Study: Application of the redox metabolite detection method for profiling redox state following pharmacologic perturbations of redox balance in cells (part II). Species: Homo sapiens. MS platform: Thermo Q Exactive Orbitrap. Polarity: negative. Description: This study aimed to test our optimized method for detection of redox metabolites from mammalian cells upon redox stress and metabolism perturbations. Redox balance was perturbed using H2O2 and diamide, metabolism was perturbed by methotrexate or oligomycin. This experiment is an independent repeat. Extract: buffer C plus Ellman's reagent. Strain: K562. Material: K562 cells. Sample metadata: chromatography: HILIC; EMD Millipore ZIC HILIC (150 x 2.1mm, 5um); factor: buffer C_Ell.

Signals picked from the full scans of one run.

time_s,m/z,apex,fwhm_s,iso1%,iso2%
544,684.089,1.5e5,9,36,-
544,245.030,1.5e5,11,-,-
544,347.026,1.2e5,20,-,-
544,391.033,1.1e5,11,-,-
544,241.012,1.1e5,11,-,-
544,88.988,9.9e4,21,-,-
544,151.527,9.5e4,9,-,-
544,576.032,9.4e4,13,10,28
544,336.095,9.2e4,6,-,-
544,82.770,9.1e4,9,-,-
544,406.044,7.4e4,10,-,-
544,562.037,7.4e4,11,-,-
544,310.920,6.5e4,9,-,-
544,426.969,6.2e4,4,-,-
544,308.036,6.0e4,6,-,-
545,314.113,9.7e4,9,-,-
546,337.089,7.7e5,6,9,-
546,313.114,4.0e5,7,-,-
546,145.055,3.5e5,9,-,-
546,73.570,3.3e5,13,-,-
546,363.075,3.3e5,5,-,-
546,771.127,2.9e5,9,-,-
546,275.089,2.9e5,6,26,-
546,662.606,2.5e5,8,-,-
546,994.188,2.3e5,11,-,-
546,276.064,2.2e5,6,-,-
546,73.568,2.1e5,11,-,-
546,125.036,1.8e5,9,-,-
546,282.029,1.4e5,6,-,-
546,116.072,1.4e5,32,-,-
546,239.065,1.3e5,8,-,-
546,558.066,1.2e5,10,-,-
546,90.971,1.2e5,30,-,-
546,607.939,1.1e5,24,-,-
546,387.079,8.6e4,6,-,-
546,305.065,8.4e4,9,-,-
546,227.065,8.3e4,5,-,-
546,316.017,8.0e4,6,-,-
546,298.024,7.8e4,6,-,-
546,408.013,7.7e4,6,-,-
546,521.085,6.4e4,6,-,-
546,277.145,6.1e4,6,-,-
546,272.073,6.0e4,9,-,-
547,382.064,2.6e5,13,-,-
547,304.071,9.6e4,9,-,-
547,336.105,9.5e4,11,-,-
548,167.044,8.2e5,11,-,-
548,146.059,6.1e5,9,-,-
548,375.038,5.0e5,10,10,-
548,109.041,4.0e5,9,-,-
548,292.059,3.3e5,6,-,-
548,478.069,2.3e5,5,-,-
548,76.970,2.3e5,37,-,-
548,339.058,2.3e5,8,-,-
548,254.034,1.9e5,8,-,-
548,395.065,1.4e5,8,-,-
548,264.161,1.1e5,6,-,-
548,314.019,1.1e5,6,-,-
548,665.072,1.0e5,9,-,-
548,362.078,9.9e4,6,-,-
548,329.079,9.4e4,6,-,-
548,341.073,8.0e4,6,-,-
548,366.069,6.7e4,6,-,-
548,390.049,6.6e4,17,-,-
548,295.071,6.5e4,6,-,-
548,257.078,5.9e4,6,-,-
549,522.089,8.2e4,9,-,-
550,341.052,5.1e5,10,-,-
550,121.041,3.2e5,11,-,-
550,87.045,2.8e5,34,-,-
550,145.070,2.1e5,9,-,-
550,256.236,1.3e5,9,-,-
550,399.096,1.3e5,6,-,-
550,253.217,8.9e4,6,-,-
550,335.096,7.9e4,23,-,-
552,343.077,2.4e5,8,-,-
553,218.067,7.3e5,11,-,-
553,369.057,4.0e5,10,-,-
553,220.179,2.9e5,33,-,-
553,316.035,2.7e5,12,-,-
553,300.058,1.7e5,15,-,-
553,254.078,1.6e5,6,-,-
555,302.044,8.9e5,12,-,-
555,125.007,8.2e5,13,-,-
555,457.090,6.4e5,25,-,-
555,311.169,4.1e5,6,-,-
555,395.968,2.7e5,6,-,-
555,303.039,2.6e5,6,-,-
555,425.055,2.2e5,6,-,-
556,300.026,8.1e4,13,-,-
557,79.957,6.3e5,9,-,-
557,250.146,3.8e5,6,-,-
557,349.043,3.0e5,6,-,-
558,626.065,9.8e4,13,-,-
558,351.087,9.4e4,9,-,-
559,458.083,6.9e5,13,4,-
559,273.000,4.6e5,6,-,-
559,351.035,4.6e5,13,-,-
560,498.042,7.2e4,21,-,-
560,646.051,6.9e4,17,-,-
561,73.030,9.8e5,41,-,-
561,86.001,7.0e5,17,-,-
561,624.069,6.6e5,12,-,-
561,117.008,6.2e5,13,-,-
561,361.047,4.5e5,6,-,-
561,549.058,3.7e5,15,-,-
561,520.038,3.6e5,6,-,-
562,682.133,7.8e4,15,-,-
563,231.062,8.2e5,6,3,-
563,131.035,7.9e5,19,-,-
563,72.993,5.9e5,9,-,-
563,393.014,4.3e5,11,-,-
563,325.185,3.1e5,6,-,-
565,603.083,6.7e5,6,5,5
565,394.017,4.1e5,6,-,-
565,521.035,3.6e5,13,-,-
565,514.019,3.4e5,6,-,-
567,501.217,9.4e4,21,-,-
568,261.073,9.5e5,5,3,-
568,253.002,5.7e5,13,-,-
568,350.050,5.5e5,12,-,-
568,478.069,4.0e5,11,8,-
568,375.015,2.8e5,6,-,-
569,550.062,6.6e4,15,-,-
569,234.992,6.0e4,17,-,-
570,207.015,6.1e5,11,-,-
570,565.037,5.2e5,15,-,-
570,351.080,5.1e5,17,-,-
570,273.092,3.4e5,10,-,-
570,325.184,2.7e5,7,-,-
570,349.042,2.3e5,6,-,-
570,391.033,2.1e5,9,8,-
570,315.013,1.9e5,6,-,-
570,297.883,1.7e5,9,-,-
571,663.153,1.3e5,11,25,-
572,573.032,7.5e5,6,19,-
572,309.019,5.6e5,16,-,-
572,529.087,3.6e5,9,-,-
572,130.087,3.3e5,80,-,-
572,225.100,3.1e5,6,-,-
572,563.986,2.2e5,6,-,-
572,506.097,2.2e5,6,-,-
572,536.031,2.0e5,6,-,-
572,306.986,1.8e5,6,-,-
572,473.186,1.8e5,6,-,-
572,353.053,1.6e5,4,-,-
572,487.201,1.6e5,13,-,-
572,571.056,1.5e5,9,-,-
572,389.015,1.4e5,21,-,-
572,369.068,1.4e5,6,-,-
573,639.156,6.8e4,6,-,-
574,134.047,9.2e5,15,-,-
574,483.106,6.1e5,6,17,-
574,375.038,4.6e5,9,-,-
574,154.062,4.6e5,32,-,-
574,393.049,3.7e5,5,-,-
574,213.017,3.5e5,11,-,-
574,220.179,2.6e5,81,-,-
574,389.050,1.5e5,6,-,-
574,275.013,1.4e5,6,-,-
574,323.063,1.2e5,9,-,-
574,277.057,1.2e5,11,-,-
574,324.094,1.1e5,11,-,-
574,681.125,1.1e5,6,-,-
574,397.130,1.1e5,11,13,-
574,597.262,9.4e4,13,-,-
574,383.047,8.6e4,6,-,-
574,289.029,7.8e4,6,-,-
575,396.999,6.1e5,11,15,-
575,690.174,4.2e5,9,26,17
575,556.107,6.4e4,9,-,-
576,341.052,8.3e5,16,17,-
576,166.023,7.9e5,43,-,-
576,535.027,6.6e5,26,-,-
576,227.202,2.2e5,5,-,-
576,305.052,1.9e5,6,-,-
576,550.118,1.5e5,6,12,-
576,359.095,1.5e5,15,-,-
576,235.171,1.3e5,9,-,-
576,533.116,1.1e5,6,-,-
576,380.074,1.1e5,6,-,-
576,262.018,1.0e5,6,-,-
576,226.018,1.0e5,6,-,-
576,307.115,9.2e4,6,-,-
576,295.885,8.3e4,13,-,-
576,312.172,8.1e4,6,-,-
576,223.029,7.8e4,6,-,-
578,138.020,9.8e5,17,-,-
578,717.194,6.1e5,11,-,-
578,185.969,3.2e5,19,-,-
578,257.091,2.9e5,6,-,-
578,374.087,2.1e5,12,-,-
578,122.033,2.1e5,47,-,-
578,251.052,1.3e5,9,-,-
578,310.022,1.2e5,6,-,-
578,376.042,1.1e5,6,-,-
578,250.093,9.8e4,6,-,-
578,314.112,9.7e4,9,-,-
578,353.009,9.0e4,9,-,-
578,366.069,8.8e4,6,-,-
